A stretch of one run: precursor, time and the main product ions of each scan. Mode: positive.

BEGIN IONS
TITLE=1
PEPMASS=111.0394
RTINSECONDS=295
88.031 100
94.959 61
97.031 76
97.989 54
99.017 76
END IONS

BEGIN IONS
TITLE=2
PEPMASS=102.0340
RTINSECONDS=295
80.020 38
88.023 100
91.040 39
96.865 8
97.029 67
END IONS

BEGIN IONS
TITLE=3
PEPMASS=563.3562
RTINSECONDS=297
121.070 35
121.100 34
128.081 32
137.061 35
163.108 37
171.102 37
174.148 51
175.120 34
177.114 40
217.146 32
245.157 31
253.137 37
258.159 36
262.988 32
266.138 33
293.215 41
299.199 39
301.103 34
307.136 50
331.142 30
355.666 30
387.177 38
397.222 30
403.275 32
434.161 33
434.248 31
435.268 36
466.161 36
491.110 31
493.192 40
508.621 32
527.349 32
537.120 33
546.328 33
561.343 54
563.353 100
END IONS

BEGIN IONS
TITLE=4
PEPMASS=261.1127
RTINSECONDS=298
95.087 33
109.070 22
123.118 30
127.115 32
131.084 38
133.005 19
139.072 26
205.082 27
207.131 21
209.158 34
219.104 20
225.154 29
227.169 30
245.173 27
261.110 100
END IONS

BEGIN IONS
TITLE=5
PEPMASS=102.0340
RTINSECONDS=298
79.015 67
88.021 100
88.068 38
91.023 36
100.029 75
END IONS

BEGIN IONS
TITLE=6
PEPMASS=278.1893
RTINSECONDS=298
93.072 76
97.063 82
101.061 71
109.107 97
130.011 86
133.096 64
149.028 89
151.107 55
159.101 89
165.128 34
167.180 52
181.086 95
187.095 97
191.084 44
193.090 53
205.102 68
219.116 56
220.936 90
225.154 81
233.127 69
241.072 76
249.123 86
255.737 27
256.134 100
END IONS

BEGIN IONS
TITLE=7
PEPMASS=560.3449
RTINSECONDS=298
95.100 64
125.101 100
143.072 65
162.938 57
170.113 58
211.104 58
214.128 55
217.149 63
227.119 60
227.184 59
243.135 60
245.137 62
272.132 55
275.108 55
282.203 69
287.103 59
316.296 55
318.861 79
321.932 63
331.157 56
339.222 72
341.099 62
363.249 66
373.209 67
377.249 63
379.205 55
461.298 66
468.555 65
473.279 63
476.272 69
487.333 66
505.278 55
522.419 73
525.318 94
541.298 99
545.459 62
END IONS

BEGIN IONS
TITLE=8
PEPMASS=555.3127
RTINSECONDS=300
97.067 29
102.069 36
125.057 28
127.111 28
133.085 38
135.120 29
147.117 26
163.116 33
165.092 26
172.126 29
187.133 33
198.108 31
203.125 33
209.084 34
233.949 33
239.084 32
246.111 31
262.151 26
268.126 31
277.186 30
295.196 28
298.316 32
315.201 38
316.287 31
317.145 26
338.278 27
355.242 27
380.709 28
400.238 32
454.051 35
473.274 33
519.479 38
523.360 40
539.330 49
553.301 54
555.320 100
END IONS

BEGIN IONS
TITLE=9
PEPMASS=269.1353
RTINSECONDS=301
167.106 17
175.067 22
195.106 20
199.147 23
205.199 24
214.122 19
224.961 26
229.109 19
235.200 13
247.082 23
251.202 23
261.138 5
267.162 17
269.136 100
END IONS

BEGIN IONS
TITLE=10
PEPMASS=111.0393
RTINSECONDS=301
87.004 61
97.012 75
99.015 100
100.032 77
END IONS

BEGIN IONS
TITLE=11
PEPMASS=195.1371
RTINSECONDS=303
89.058 32
107.089 31
108.950 36
109.101 39
111.045 34
125.101 42
139.075 29
149.131 40
151.076 28
152.077 53
167.144 37
170.975 24
171.988 28
172.972 30
173.946 33
195.135 100
END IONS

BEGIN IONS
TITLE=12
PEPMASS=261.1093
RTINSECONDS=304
115.089 42
147.080 37
151.000 42
153.123 33
197.186 33
207.136 43
225.152 44
225.187 34
227.167 26
243.104 40
243.157 29
252.821 32
261.112 100
END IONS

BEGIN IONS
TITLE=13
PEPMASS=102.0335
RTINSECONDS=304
79.014 43
88.022 100
97.027 37
100.030 42
END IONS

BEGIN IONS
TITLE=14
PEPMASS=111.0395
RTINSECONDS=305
79.016 40
87.004 100
88.023 39
90.911 10
99.009 54
106.035 27
END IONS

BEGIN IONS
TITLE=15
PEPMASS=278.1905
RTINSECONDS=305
97.068 20
105.069 31
115.110 17
116.967 22
121.100 16
133.062 28
149.066 21
161.131 16
177.842 11
180.111 20
191.082 47
218.111 22
232.095 38
233.139 20
235.066 28
237.146 15
239.039 25
241.146 14
244.084 19
249.227 24
254.108 24
254.993 13
257.102 27
263.937 8
265.075 11
265.243 16
266.043 8
278.194 100
END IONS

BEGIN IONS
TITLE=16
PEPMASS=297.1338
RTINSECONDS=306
99.080 36
105.068 34
107.083 31
112.080 26
122.067 30
129.052 48
132.936 20
133.066 100
133.100 26
134.066 54
139.077 31
151.112 30
155.102 28
181.121 21
193.098 42
207.128 39
251.942 30
253.079 17
256.099 18
257.064 22
258.232 23
277.169 18
277.212 22
279.115 19
279.233 18
280.228 24
295.162 23
END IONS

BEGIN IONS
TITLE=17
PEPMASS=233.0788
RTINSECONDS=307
97.068 52
101.059 60
104.071 41
123.079 45
155.000 49
163.118 51
164.148 34
170.982 41
188.957 60
202.090 51
203.088 48
203.125 45
233.080 100
END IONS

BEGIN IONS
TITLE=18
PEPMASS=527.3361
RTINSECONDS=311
95.085 55
104.108 47
105.069 41
107.082 37
117.066 37
127.075 47
153.093 49
175.156 54
179.000 40
179.104 40
184.997 34
212.154 35
227.131 45
237.143 34
241.100 36
273.248 37
274.179 33
277.090 37
277.216 49
287.214 47
303.163 40
331.168 37
349.109 47
366.808 37
386.170 39
388.153 40
391.973 37
464.167 43
471.291 36
475.274 39
482.334 33
493.267 40
494.340 33
495.335 37
512.777 35
527.334 100
END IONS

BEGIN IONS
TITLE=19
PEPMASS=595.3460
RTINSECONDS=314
82.115 42
97.063 55
153.086 39
165.099 48
185.097 41
197.116 48
205.119 38
209.116 44
221.069 46
227.127 85
242.135 38
249.070 44
269.214 39
272.027 38
280.179 39
281.182 40
284.190 44
287.133 38
291.152 49
291.179 38
303.011 54
313.149 48
317.110 45
339.086 49
345.201 58
351.211 41
357.193 49
373.178 40
387.190 44
407.245 38
433.217 39
496.761 50
530.286 58
575.291 46
584.287 43
595.349 100
END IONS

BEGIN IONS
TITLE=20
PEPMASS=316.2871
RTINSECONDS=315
109.097 27
121.103 24
131.047 22
131.085 50
149.060 78
149.130 31
165.033 61
169.120 33
180.143 24
186.142 43
189.160 34
197.119 35
210.152 34
214.995 14
225.157 35
233.068 26
233.156 37
234.052 40
243.098 37
250.251 32
255.241 44
257.074 27
263.233 67
279.236 50
280.229 32
298.277 42
307.157 55
314.697 40
314.757 14
316.289 100
END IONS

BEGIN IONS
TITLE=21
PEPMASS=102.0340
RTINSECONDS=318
79.020 50
87.947 47
88.023 100
97.028 47
END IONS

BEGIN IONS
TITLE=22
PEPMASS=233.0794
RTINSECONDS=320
121.031 29
151.078 25
173.082 37
179.117 39
191.012 23
201.091 30
216.962 18
217.105 25
233.076 100
END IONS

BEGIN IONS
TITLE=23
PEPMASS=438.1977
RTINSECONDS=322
173.100 7
175.128 7
217.088 7
223.134 8
226.948 4
227.161 5
235.170 8
267.128 6
267.203 9
274.100 7
300.183 6
318.198 5
325.050 6
325.685 4
334.297 6
347.055 5
370.970 6
381.128 6
393.222 9
418.775 6
419.267 4
421.297 5
422.297 4
423.192 8
423.270 7
424.023 5
428.221 6
430.973 8
436.278 7
436.334 6
436.451 3
438.198 100
END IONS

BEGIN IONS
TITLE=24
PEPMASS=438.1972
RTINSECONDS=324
99.080 32
158.958 19
159.119 27
167.108 28
179.016 27
188.160 31
191.108 26
204.107 18
213.163 20
215.086 24
223.142 16
225.053 24
226.095 34
237.223 26
256.166 20
283.192 15
285.092 15
305.208 29
319.159 24
319.188 22
329.210 20
342.246 18
342.705 23
353.170 22
362.836 17
370.231 22
375.205 23
385.295 14
391.950 20
392.296 18
404.217 34
415.891 20
416.232 15
436.255 17
436.293 24
438.198 100
END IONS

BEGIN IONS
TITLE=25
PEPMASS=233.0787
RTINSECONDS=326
111.112 7
125.099 25
137.094 21
140.872 28
143.113 16
152.958 27
165.023 14
171.864 16
173.932 21
177.021 6
179.069 20
181.083 16
183.095 20
192.954 14
204.135 16
209.067 20
211.009 22
214.990 12
217.161 16
231.163 7
233.077 100
END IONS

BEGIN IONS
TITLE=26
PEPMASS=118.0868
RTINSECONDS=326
102.666 7
118.086 100
END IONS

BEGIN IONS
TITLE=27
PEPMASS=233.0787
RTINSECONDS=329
88.893 31
170.897 25
180.106 67
181.102 30
187.095 27
189.110 26
202.115 33
215.013 23
216.066 23
217.108 23
229.943 23
233.080 100
END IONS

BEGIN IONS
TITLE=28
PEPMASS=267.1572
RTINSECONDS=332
83.085 25
109.064 33
131.054 41
133.099 9
149.100 22
150.087 32
161.096 39
172.833 35
185.129 36
207.263 11
209.058 30
217.938 25
233.077 33
241.044 26
250.940 41
255.085 27
258.174 4
264.900 8
265.178 35
267.154 100
END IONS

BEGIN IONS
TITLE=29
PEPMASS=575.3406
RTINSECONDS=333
113.095 32
137.133 35
148.061 32
162.132 47
163.108 52
165.130 42
169.121 38
179.029 46
195.114 35
227.131 100
239.131 47
245.139 46
247.172 36
287.052 35
298.165 42
325.222 32
331.110 34
331.182 34
337.100 95
344.172 35
349.117 32
358.115 34
369.243 49
370.266 37
371.280 33
385.228 55
409.193 37
415.240 42
426.343 36
494.124 34
499.299 32
520.304 38
539.307 36
550.336 36
559.323 34
573.335 84
END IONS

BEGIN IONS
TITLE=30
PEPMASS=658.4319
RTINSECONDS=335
94.099 5
141.089 5
181.049 5
227.056 5
227.098 5
227.185 6
246.108 5
255.206 5
263.162 5
263.237 5
272.138 5
277.269 5
278.288 8
286.783 4
291.271 9
295.258 5
308.293 29
309.298 11
310.307 6
310.335 5
319.110 4
319.209 5
326.305 18
343.206 5
344.318 100
345.316 21
345.352 10
346.324 7
347.007 4
387.691 5
403.239 5
611.526 5
616.289 6
623.401 5
637.544 5
640.850 5
END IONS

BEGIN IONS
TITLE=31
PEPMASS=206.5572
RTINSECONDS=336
105.034 100
106.037 22
107.016 28
107.088 23
119.005 23
160.995 26
162.006 25
167.003 19
179.002 78
179.032 16
180.015 21
190.145 19
195.048 41
195.211 11
195.884 6
197.017 23
201.997 17
204.050 22
END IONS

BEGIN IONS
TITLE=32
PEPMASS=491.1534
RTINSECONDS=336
95.050 3
97.067 3
105.034 16
106.035 3
125.095 3
149.060 22
149.098 3
150.061 6
160.990 6
161.998 3
179.001 8
197.013 7
205.119 3
209.110 3
249.048 3
267.052 5
281.752 4
285.063 5
293.208 3
295.138 3
296.157 4
307.091 3
314.679 3
333.967 3
334.097 100
334.163 3
334.945 3
335.100 18
336.095 7
338.084 3
371.084 7
389.098 5
407.068 3
415.100 3
475.107 14
476.113 5
END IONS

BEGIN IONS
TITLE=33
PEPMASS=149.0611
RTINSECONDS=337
85.039 1
89.946 1
105.034 16
105.052 2
106.031 1
118.951 2
133.871 2
149.060 100
END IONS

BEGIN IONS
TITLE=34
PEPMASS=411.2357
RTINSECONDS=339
95.089 32
96.053 20
151.076 31
171.102 24
209.130 27
211.096 28
221.110 36
226.140 3
231.051 27
267.121 18
269.113 28
286.137 24
290.362 25
303.177 22
308.272 17
318.084 17
353.196 19
355.209 21
365.173 14
389.207 20
390.208 15
391.206 24
391.234 23
393.352 23
394.232 16
409.181 22
411.239 100
END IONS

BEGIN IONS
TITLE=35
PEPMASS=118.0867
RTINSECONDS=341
99.971 17
118.086 100
END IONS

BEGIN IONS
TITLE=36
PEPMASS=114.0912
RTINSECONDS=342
101.511 14
114.091 100
END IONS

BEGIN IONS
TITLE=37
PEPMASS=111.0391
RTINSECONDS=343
79.019 33
87.002 7
88.023 100
96.010 34
99.017 40
100.029 40
111.037 37
END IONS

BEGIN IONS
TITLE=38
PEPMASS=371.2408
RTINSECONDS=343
85.068 28
109.102 23
111.085 18
125.094 45
126.095 22
127.115 29
141.124 22
143.105 17
160.985 21
163.113 17
171.102 18
189.114 26
194.121 22
197.152 28
201.144 17
227.129 31
228.135 22
241.152 23
245.058 19
249.057 14
255.224 16
256.201 24
270.109 19
272.132 19
277.219 17
285.958 16
291.193 19
320.236 16
335.228 14
343.652 21
350.697 23
353.225 14
355.201 18
358.201 23
360.179 28
371.244 100
END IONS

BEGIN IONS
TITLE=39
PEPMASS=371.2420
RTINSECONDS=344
85.998 10
97.100 8
109.099 9
125.035 7
125.091 8
143.108 9
153.133 6
171.118 7
189.109 11
193.062 8
207.890 6
219.069 8
220.927 8
227.135 7
227.179 7
237.104 6
247.085 6
255.232 8
277.212 11
280.149 9
285.119 10
291.196 6
315.152 8
317.191 7
317.251 7
320.229 9
337.204 6
349.195 9
353.162 6
355.212 7
355.242 10
363.245 8
369.150 5
369.263 8
369.432 7
371.243 100
END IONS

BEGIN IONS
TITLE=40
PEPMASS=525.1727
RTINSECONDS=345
107.074 16
114.093 18
124.078 16
140.066 15
149.059 13
173.126 14
209.122 21
211.113 14
221.151 19
230.143 14
257.147 12
263.088 15
266.988 13
275.085 15
281.178 15
295.186 13
321.133 12
334.097 13
345.205 14
366.930 17
385.315 12
404.489 16
413.095 16
427.070 14
444.943 15
453.238 13
486.083 14
488.255 17
507.313 14
517.718 16
519.167 19
522.263 14
522.315 28
523.242 13
523.366 17
525.173 100
END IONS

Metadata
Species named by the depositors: Homo sapiens
Acquired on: maXis
Preparation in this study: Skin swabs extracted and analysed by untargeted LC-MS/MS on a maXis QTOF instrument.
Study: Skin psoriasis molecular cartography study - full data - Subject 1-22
